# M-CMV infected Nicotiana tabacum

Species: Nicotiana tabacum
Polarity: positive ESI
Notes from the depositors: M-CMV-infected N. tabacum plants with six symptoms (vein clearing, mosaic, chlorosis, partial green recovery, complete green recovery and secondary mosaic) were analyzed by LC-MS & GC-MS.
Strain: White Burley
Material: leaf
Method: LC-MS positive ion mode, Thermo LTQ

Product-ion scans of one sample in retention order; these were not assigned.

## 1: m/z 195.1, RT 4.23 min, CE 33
133.0 : 4
134.0 : 100
134.9 : 23

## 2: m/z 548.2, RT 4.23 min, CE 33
354.4 : 8
355.3 : 5
368.5 : 3
414.2 : 4
485.6 : 3
486.6 : 3
501.1 : 8
502.2 : 4
503.4 : 7
515.4 : 5
517.6 : 4
529.4 : 9
530.2 : 24
531.2 : 100

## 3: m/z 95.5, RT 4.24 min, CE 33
94.9 : 59
95.9 : 100

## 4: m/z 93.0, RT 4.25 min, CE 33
60.9 : 2
64.1 : 1
74.9 : 1
90.9 : 2
93.0 : 100

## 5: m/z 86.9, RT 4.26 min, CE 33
85.9 : 78
86.9 : 100

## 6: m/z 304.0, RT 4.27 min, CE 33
111.0 : 3
199.1 : 26
227.1 : 1
243.2 : 1
245.4 : 1
257.2 : 2
267.2 : 2
269.1 : 1
271.0 : 3
272.1 : 2
275.3 : 1
285.3 : 11
286.3 : 31
287.0 : 100

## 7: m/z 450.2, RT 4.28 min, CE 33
433.3 : 100

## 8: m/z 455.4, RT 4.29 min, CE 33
239.1 : 4
257.1 : 3
309.3 : 3
311.3 : 5
327.3 : 100
328.3 : 11
367.3 : 13
370.2 : 3
385.4 : 10
411.2 : 38
412.3 : 6
419.3 : 4
437.4 : 13
445.4 : 3

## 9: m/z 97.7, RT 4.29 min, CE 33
54.8 : 2
69.0 : 3
69.9 : 1
79.0 : 1
97.9 : 100

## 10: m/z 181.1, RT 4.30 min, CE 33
132.2 : 5
133.0 : 63
134.0 : 100
135.0 : 24
136.1 : 2
148.9 : 6
160.8 : 2
161.9 : 5
163.0 : 34
164.0 : 4

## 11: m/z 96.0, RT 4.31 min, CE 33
95.0 : 58
95.9 : 100

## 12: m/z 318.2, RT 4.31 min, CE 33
144.9 : 2
167.1 : 8
185.0 : 78
207.1 : 1
221.3 : 1
225.0 : 3
229.1 : 2
247.3 : 62
265.0 : 100
282.6 : 17
283.2 : 99
289.2 : 1
299.1 : 3
300.3 : 5
